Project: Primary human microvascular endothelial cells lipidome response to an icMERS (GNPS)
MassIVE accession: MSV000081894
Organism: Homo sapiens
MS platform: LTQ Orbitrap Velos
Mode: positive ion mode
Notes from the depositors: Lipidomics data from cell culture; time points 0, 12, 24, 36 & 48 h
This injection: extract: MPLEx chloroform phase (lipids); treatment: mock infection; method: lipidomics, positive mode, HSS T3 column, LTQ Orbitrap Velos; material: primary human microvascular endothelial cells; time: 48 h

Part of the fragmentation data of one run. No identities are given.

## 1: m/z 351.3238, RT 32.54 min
strong (>30%): 333.3788
medium (5-30%): 123.1160 165.1597 183.1737 207.2072 221.2249 225.2316 239.2164 249.2310 253.2462 267.2611 281.2673 305.3666 315.3593

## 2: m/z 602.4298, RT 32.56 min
strong (>30%): 270.2887 515.2702 583.6649 584.5862 585.3879
medium (5-30%): 489.4988 490.4956 544.4307 546.3519 557.3405 566.4882 567.4269 570.4484 593.3921

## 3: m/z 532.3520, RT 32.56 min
strong (>30%): 419.1955 420.1991 476.2574
medium (5-30%): 109.1007 292.2000 293.2039 363.1481 364.1689 378.1855 513.4223
weak (<5%): 213.0335 269.0928 307.1077 476.3138

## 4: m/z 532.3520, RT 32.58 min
strong (>30%): 476.3100
medium (5-30%): 420.2801 475.5045 514.4462 515.3915
weak (<5%): 487.4789

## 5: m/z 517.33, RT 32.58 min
strong (>30%): 404.2052 405.2084 461.2720
medium (5-30%): 331.1444 347.1395 348.1430 349.1454 387.2068 403.2017 443.2690 460.2676
weak (<5%): 227.2000 517.3372

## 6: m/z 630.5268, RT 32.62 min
strong (>30%): 518.4304
medium (5-30%): 475.4439 476.4414 519.4227
weak (<5%): 612.5482

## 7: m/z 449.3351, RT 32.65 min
strong (>30%): 431.4070
medium (5-30%): 123.1520 389.3622 391.3708 393.4147 403.4164 413.3946
weak (<5%): 165.2140 392.7432 421.3398 430.4797 432.3111

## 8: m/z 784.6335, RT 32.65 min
strong (>30%): 270.3145 403.2016 459.2641
medium (5-30%): 515.3259
weak (<5%): 184.0726

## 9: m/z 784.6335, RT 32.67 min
strong (>30%): 270.3300 515.3340
medium (5-30%): 459.2684

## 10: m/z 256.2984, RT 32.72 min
strong (>30%): 203.2394 221.2351 238.2351 239.1817
medium (5-30%): 196.2499 201.1405
weak (<5%): 157.1488 219.1144 220.2043

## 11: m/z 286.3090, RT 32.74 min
strong (>30%): 268.2834 269.2699
weak (<5%): 202.8914 226.2726 254.3152

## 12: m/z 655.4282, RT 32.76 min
strong (>30%): 638.4768
medium (5-30%): 328.3338 599.3070 637.7490
weak (<5%): 543.4567 595.4279 597.6049 636.7098

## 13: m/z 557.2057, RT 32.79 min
strong (>30%): 501.3505 540.0875
medium (5-30%): 183.1535 339.9659 538.7454
weak (<5%): 445.2994 500.6557

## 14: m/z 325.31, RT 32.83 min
strong (>30%): 95.0848 97.1005 109.1006 307.2980
medium (5-30%): 107.0848 111.1162 121.1006 123.1162 135.0799 135.1164 137.1318 149.1317 282.3145 289.2883

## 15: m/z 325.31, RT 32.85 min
strong (>30%): 289.3018 307.3553
medium (5-30%): 69.0284 111.1011 123.1122 165.2016 181.2171 227.2843 257.2782 267.2785 269.3052 283.2873 293.2949 308.3776

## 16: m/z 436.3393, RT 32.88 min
strong (>30%): 391.2121
medium (5-30%): 418.4111
weak (<5%): 378.3800 419.3262

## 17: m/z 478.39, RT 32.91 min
strong (>30%): 460.4711 461.3394
medium (5-30%): 423.3124 432.4183
weak (<5%): 109.1241 151.1505 365.3811 391.3232 418.3803 419.3893 422.3361 433.3837 442.3630 443.3557

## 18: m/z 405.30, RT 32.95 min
strong (>30%): 247.0924 387.3673
medium (5-30%): 127.0915 141.1338 261.2308 265.1050 275.1166 279.2043 289.1142 293.2664 307.2286 321.3686 347.2555 349.3419

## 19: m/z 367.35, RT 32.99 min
strong (>30%): 349.3005
medium (5-30%): 111.1161 123.1114 137.1276 205.1990 309.3213 311.2865 331.3571 350.3616
weak (<5%): 109.1102 165.1734 181.1051 337.3512 340.3698

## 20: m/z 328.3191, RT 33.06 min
strong (>30%): 298.3147 328.3232
medium (5-30%): 310.3570 311.2972
weak (<5%): 298.9891 300.3386

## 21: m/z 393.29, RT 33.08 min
strong (>30%): 335.3452 375.3719 376.2910
medium (5-30%): 109.0946 113.1151 137.1130 148.9981 150.0092 151.0680 280.1620 281.1349 337.2647 351.3429 357.3598

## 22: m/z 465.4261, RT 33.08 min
strong (>30%): 95.0848 97.1005 109.1006 111.1163 123.1163 137.1320 151.1475 447.4179
medium (5-30%): 111.0799 121.1006 135.1163 137.0956 139.1113 163.1474

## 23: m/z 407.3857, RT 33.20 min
strong (>30%): 95.0848 109.1006 123.1163 137.1319 151.1475
medium (5-30%): 97.1005 111.1162 121.1007 136.9722 149.1319 165.1630 349.3445 365.3756 389.3824

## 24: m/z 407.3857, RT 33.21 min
strong (>30%): 389.3960
medium (5-30%): 95.0680 109.1185 123.1263 137.1285 165.1564 277.1892 295.1119 349.3635 351.2837 371.4427
weak (<5%): 111.0639 205.1995 390.3422

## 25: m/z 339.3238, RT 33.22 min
strong (>30%): 95.0848 97.1005 109.1005 121.1006 123.1163 135.1162 256.2625
medium (5-30%): 107.0850 111.1162 137.1320 149.1318 151.1478 257.2659 283.1685

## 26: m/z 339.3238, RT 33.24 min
strong (>30%): 321.2936
medium (5-30%): 95.0999 109.1083 283.3139 303.3525 322.2475
weak (<5%): 123.1020 125.0642 135.1341 137.0559 149.1317 151.1777 241.2926 265.2651

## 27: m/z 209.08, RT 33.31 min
strong (>30%): 149.0351 167.0258 191.0601
weak (<5%): 139.1852 182.1921

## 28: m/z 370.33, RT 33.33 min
strong (>30%): 352.3657
medium (5-30%): 328.3810 334.3844 353.3304
weak (<5%): 323.3722 324.3753

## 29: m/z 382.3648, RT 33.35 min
strong (>30%): 354.4088 364.3803
medium (5-30%): 323.3893

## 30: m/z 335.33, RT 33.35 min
strong (>30%): 95.0848 97.1005 109.1005 111.1161 121.1006 123.1163 125.0954 137.1317 149.1318 167.1424 191.1785
medium (5-30%): 135.1159 151.1470 317.3207

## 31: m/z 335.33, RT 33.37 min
strong (>30%): 317.3534
medium (5-30%): 125.1575 137.1267 149.1650 163.2137 167.1037 177.1725 191.1830 193.2148 251.2924 277.3023 279.3269
weak (<5%): 261.2635 265.1880

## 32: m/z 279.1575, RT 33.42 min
strong (>30%): 205.0376
medium (5-30%): 149.0218 167.0169

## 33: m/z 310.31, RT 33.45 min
strong (>30%): 184.1984 198.2250 212.1972 226.2331 240.2309 254.2711 292.3295
medium (5-30%): 170.1658 274.3379 293.3034
weak (<5%): 110.1502 166.1438 249.9811 253.1902

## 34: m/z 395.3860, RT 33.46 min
strong (>30%): 95.0849 97.1006 109.1006 111.1163 123.1164 137.1319 151.1476
medium (5-30%): 121.1007 125.1320 127.1113 135.1164 149.1319 165.1630 191.1787

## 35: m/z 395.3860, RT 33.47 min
strong (>30%): 377.3604
medium (5-30%): 109.1225 111.1041 123.1226 137.1129 151.1064 165.1567 191.1766 233.2916 335.3198 339.3610 351.3653 359.4207 395.3851

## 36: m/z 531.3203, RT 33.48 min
strong (>30%): 419.1963 475.2584
medium (5-30%): 292.2010 307.1082 363.1633
weak (<5%): 213.0304 512.4185

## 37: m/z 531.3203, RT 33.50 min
strong (>30%): 475.2802
medium (5-30%): 419.2362 513.4275

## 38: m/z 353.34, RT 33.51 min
strong (>30%): 109.1007 353.3369
medium (5-30%): 95.0848 97.1006 111.1164 121.1005 123.1164 125.0955 137.1320 149.1319 151.1475 191.1791 317.3195 335.3302

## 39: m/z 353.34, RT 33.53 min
strong (>30%): 317.3248 335.3161 353.3451
medium (5-30%): 109.1438 111.1001 123.1273 125.0585 137.1266 149.1377 151.1154 177.1601 191.1529 277.3474 336.4182

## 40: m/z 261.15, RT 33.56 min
strong (>30%): 135.1613 191.2241 243.2296
medium (5-30%): 107.1239 123.1631 151.1636 165.1965 201.1289 203.1776 205.1589 215.1861 219.2410 233.2596 244.1122

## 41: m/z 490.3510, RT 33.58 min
strong (>30%): 472.4372 473.3351
medium (5-30%): 151.1297 273.1743 329.2459 378.4667 434.4201 455.2950
weak (<5%): 324.3741 432.4253

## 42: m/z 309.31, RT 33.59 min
strong (>30%): 123.1228 291.2660
medium (5-30%): 81.1111 95.1133 137.1698 151.1888 165.2161 179.2115 193.2131 207.1632 235.2793 251.2859 263.2603 277.1774

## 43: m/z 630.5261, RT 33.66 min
strong (>30%): 518.4144
medium (5-30%): 475.4225 476.4167 517.5820 519.3469
weak (<5%): 431.3451

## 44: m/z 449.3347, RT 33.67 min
strong (>30%): 431.3606
medium (5-30%): 123.1056 151.1271 165.1335 389.3278 391.3669 393.0959 403.4126 413.4288 419.4667 432.2881
weak (<5%): 109.1425 375.4304 421.3237

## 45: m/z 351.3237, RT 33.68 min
strong (>30%): 95.0849 97.1006 109.1006 111.1163 113.0592 123.1164 137.1320 151.1475 179.1788 183.1373 333.3138 351.3217
medium (5-30%): 165.1268 165.1632

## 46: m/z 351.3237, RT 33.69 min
strong (>30%): 333.3421
medium (5-30%): 137.1219 165.1290 183.1392 207.1862 221.2230 225.1702 239.1934 249.2303 253.2341 267.1835 281.2471 305.3076 315.3016

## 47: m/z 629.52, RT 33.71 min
strong (>30%): 517.4282 518.3892
medium (5-30%): 431.3582 475.4158 476.4137 487.4207 543.4967
weak (<5%): 342.3817 363.2459 364.2614 461.3554 611.5823 612.4953 615.4998

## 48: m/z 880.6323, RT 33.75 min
strong (>30%): 227.1443
medium (5-30%): 487.3825 863.6353
weak (<5%): 255.2549 862.6176

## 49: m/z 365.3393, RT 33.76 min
strong (>30%): 95.0849 109.1006 113.0591 123.1162 137.1318 151.1475 365.3386
medium (5-30%): 97.1005 111.1162 137.0957 155.1060 165.1270 165.1630 347.3282

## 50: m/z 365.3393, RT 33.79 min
strong (>30%): 347.3137
medium (5-30%): 123.0825 137.1090 165.1235 211.1627 225.1526 239.1707 253.1912 267.2179 281.2434 295.3322 309.1469 319.3134 329.2828

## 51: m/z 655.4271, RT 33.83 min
strong (>30%): 637.6756 638.3770
medium (5-30%): 309.2234 328.3875 367.2529 529.4752 543.4539 553.6434 579.6510 581.5965 592.6405 595.6140 597.6369 599.3555

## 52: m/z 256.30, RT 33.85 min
strong (>30%): 221.2504 239.2296
medium (5-30%): 137.0879 147.1249 157.0956 183.0928 195.2231 196.1625 197.2347 201.0411
weak (<5%): 57.0454 169.1784 182.1707 184.1898

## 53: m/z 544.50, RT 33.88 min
strong (>30%): 405.4118 432.4431
medium (5-30%): 431.4634 433.3965 488.3543 489.3723 526.4426 527.5173
weak (<5%): 293.2695 406.3793 487.3965

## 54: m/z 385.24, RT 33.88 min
strong (>30%): 283.1681 323.3293 367.2252 385.2354
medium (5-30%): 189.0897 217.1213 311.1627 324.3320 329.1728 339.2303
weak (<5%): 259.1668 354.3706 356.3781 366.3715

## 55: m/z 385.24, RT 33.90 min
strong (>30%): 367.2646
medium (5-30%): 217.0973 323.3114 324.3290 329.2869

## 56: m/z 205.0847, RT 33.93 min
strong (>30%): 149.0978
medium (5-30%): 135.0987

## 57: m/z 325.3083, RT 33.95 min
strong (>30%): 95.0849 109.1006 282.3141 307.2982
medium (5-30%): 97.0642 97.1005 107.0850 111.1162 121.1007 123.1162 135.0799 135.1163 149.1318 283.3178

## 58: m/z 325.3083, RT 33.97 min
strong (>30%): 257.2705 289.2935 307.3143
medium (5-30%): 69.0613 97.0952 111.1257 137.1036 149.1416 269.3218 275.2965 282.3517 283.2891 293.3505 308.2487

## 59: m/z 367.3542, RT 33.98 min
strong (>30%): 350.3848
medium (5-30%): 298.3345 340.3952 351.3462
weak (<5%): 282.3131

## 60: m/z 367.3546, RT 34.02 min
strong (>30%): 95.0849 97.1006 109.1007 111.1163 123.1164 137.1322 149.1319
medium (5-30%): 107.0851 111.0800 121.1006 135.1165 151.1480 163.1476 322.3092

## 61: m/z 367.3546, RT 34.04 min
strong (>30%): 349.3477
medium (5-30%): 111.1201 181.1750 191.1956 283.3312 291.2794 309.3207 311.2959 331.3482 339.2658
weak (<5%): 95.1139 97.1073 163.1723 167.1832

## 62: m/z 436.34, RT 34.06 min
strong (>30%): 391.2360
medium (5-30%): 378.3569 418.3886 419.4010

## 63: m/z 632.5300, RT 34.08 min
strong (>30%): 632.5338
medium (5-30%): 364.2775 476.4024 477.4069 478.4103 519.4062 520.4088
weak (<5%): 363.2732 365.2823 475.3957 502.4169 503.4205 518.4024 559.4885

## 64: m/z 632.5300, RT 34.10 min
strong (>30%): 519.4745 520.4419
medium (5-30%): 476.4317 477.4429 478.4590 518.4774
weak (<5%): 433.3614 545.5355 546.4871 614.6090

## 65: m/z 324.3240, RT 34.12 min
strong (>30%): 324.3242
medium (5-30%): 226.1035 240.2518 279.2356 289.2802 306.2762 307.2917
weak (<5%): 109.0992 111.1335 123.0750 135.1369 149.1869 198.2557 212.2238

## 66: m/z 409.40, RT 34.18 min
strong (>30%): 353.2576 391.3675
medium (5-30%): 109.0837 111.1068 123.1519 125.1571 137.1485 151.1282 165.1263 179.2207 193.2040 365.3424 373.3544 392.3430

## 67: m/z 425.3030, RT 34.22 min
strong (>30%): 369.2311 407.3441
medium (5-30%): 219.1123 299.3093 313.2038 323.3290 341.2665 351.3233 352.3557 365.3969 389.4017 397.3805 406.4387 408.4529

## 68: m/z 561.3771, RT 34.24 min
strong (>30%): 475.2810 543.5148
medium (5-30%): 501.4031 503.4951 505.4533 515.4776 525.4673 542.5166 544.4890
weak (<5%): 419.3710 449.3587 516.4981

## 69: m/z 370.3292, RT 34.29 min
strong (>30%): 352.3295
medium (5-30%): 328.3470 334.3289
weak (<5%): 323.3521 335.3336

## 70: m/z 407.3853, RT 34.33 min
strong (>30%): 95.0849 109.1006 123.1163 137.1320 151.1475
medium (5-30%): 97.1005 111.1162 121.1006 135.1164 163.1475 165.1630 349.3453 351.2306 365.3764

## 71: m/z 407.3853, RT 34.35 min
strong (>30%): 389.3723
medium (5-30%): 109.0709 123.0951 137.1278 151.1453 165.1262 295.1277 349.3582 351.1976 371.3026
weak (<5%): 179.1414 193.1470 365.3253 390.3955

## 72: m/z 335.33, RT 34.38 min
strong (>30%): 335.3337
medium (5-30%): 95.0848 97.0642 97.1005 109.1006 111.1163 121.1006 123.1163 125.0955 137.1320 149.1320 167.1424 191.1785 317.3193

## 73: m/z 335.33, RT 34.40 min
strong (>30%): 167.1558 317.3362
medium (5-30%): 97.1197 109.0940 111.1322 123.1294 125.1522 149.1509 151.1415 163.1898 165.1995 177.1426 233.2574 277.2337

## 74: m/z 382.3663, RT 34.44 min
strong (>30%): 282.3143 322.3452 323.3293 354.3715 382.3704
medium (5-30%): 95.0848 109.1006 116.0700 123.1162 270.3146 312.3242 340.3556 352.3556 364.3473

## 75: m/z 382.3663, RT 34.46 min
strong (>30%): 354.4036 364.3980
medium (5-30%): 116.0369 270.3176 282.3300 323.3683 324.3554 340.4236 365.4249
weak (<5%): 312.3902 346.3666 352.4147

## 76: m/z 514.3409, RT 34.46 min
strong (>30%): 402.2174 458.2799 514.3422
medium (5-30%): 252.1138
weak (<5%): 308.1758 326.1871 393.3458

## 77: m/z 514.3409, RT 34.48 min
strong (>30%): 458.2970
medium (5-30%): 402.2420 459.2617
weak (<5%): 497.4562

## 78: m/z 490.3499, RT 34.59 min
strong (>30%): 473.3546
medium (5-30%): 329.1317 378.3316 434.3703 455.0911 471.8051
weak (<5%): 432.4302 433.5012

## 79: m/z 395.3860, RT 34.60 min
strong (>30%): 95.0849 97.1006 109.1007 111.1163 123.1164 137.1320 149.1320 151.1475 165.1633 191.1786 395.3880
medium (5-30%): 125.1320 127.1113 377.3771

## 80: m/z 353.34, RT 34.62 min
strong (>30%): 95.0849 97.1006 109.1007 111.1163 123.1164 149.1319 151.1477
medium (5-30%): 107.0848 121.1006 125.0956 125.1319 135.1166 137.1318 191.1793

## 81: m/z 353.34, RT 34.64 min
strong (>30%): 317.3446 335.3439
medium (5-30%): 83.1020 109.1384 111.0859 123.1582 125.1285 137.1010 149.1265 151.0931 167.0806 191.1978 233.2592 297.3169

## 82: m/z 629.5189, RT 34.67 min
strong (>30%): 517.3955 629.5206
medium (5-30%): 431.3351 475.3978 543.4594
weak (<5%): 363.2726 461.3329 487.3976 614.4973

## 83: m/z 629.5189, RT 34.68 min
strong (>30%): 517.4606
medium (5-30%): 431.3554 487.4244 543.4705
weak (<5%): 364.3251 461.3736 518.4178

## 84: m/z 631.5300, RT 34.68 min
strong (>30%): 631.5295
medium (5-30%): 476.4028 518.4006 519.4033
weak (<5%): 363.2723 364.2776 431.3344 432.3384 433.3407 475.3971 477.4066 517.3952 544.4646 545.4661

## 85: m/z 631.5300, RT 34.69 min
strong (>30%): 518.4898 519.3805
medium (5-30%): 432.3421 476.4362 517.5251 544.4847 631.5356
weak (<5%): 431.3197 433.3583 475.5107 477.4222 488.4598 545.4849

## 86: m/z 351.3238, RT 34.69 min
strong (>30%): 95.0849 97.1006 109.1006 113.0591 123.1163 137.1320 151.1476 179.1788 183.1373 333.3138 351.3209
medium (5-30%): 111.1163 141.0904 165.1631

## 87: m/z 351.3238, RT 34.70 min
strong (>30%): 333.3162
medium (5-30%): 123.1190 137.0886 165.1665 179.1384 183.1604 207.2057 225.2384 239.2008 249.2349 253.2120 267.2306 281.2513 305.3449

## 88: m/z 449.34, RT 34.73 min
strong (>30%): 431.3954
medium (5-30%): 109.1377 123.0928 137.1275 151.1312 389.4457 391.3205 393.3856 403.4635 413.4635 419.4108 432.2046
weak (<5%): 165.2071 193.2024

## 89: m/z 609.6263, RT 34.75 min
strong (>30%): 312.3146
medium (5-30%): 298.3236 355.0049 551.3803 553.3798 554.4084 591.4663 592.5704 598.1835
weak (<5%): 549.3069 564.5141

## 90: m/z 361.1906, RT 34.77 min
strong (>30%): 305.1288 361.1912
medium (5-30%): 249.0667

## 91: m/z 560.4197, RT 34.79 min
strong (>30%): 361.1890 417.2536
medium (5-30%): 109.1014 114.8442 161.1467 233.1501 298.8191 364.1724 403.1950 420.2474 473.3101 486.3336 515.3295 542.5053
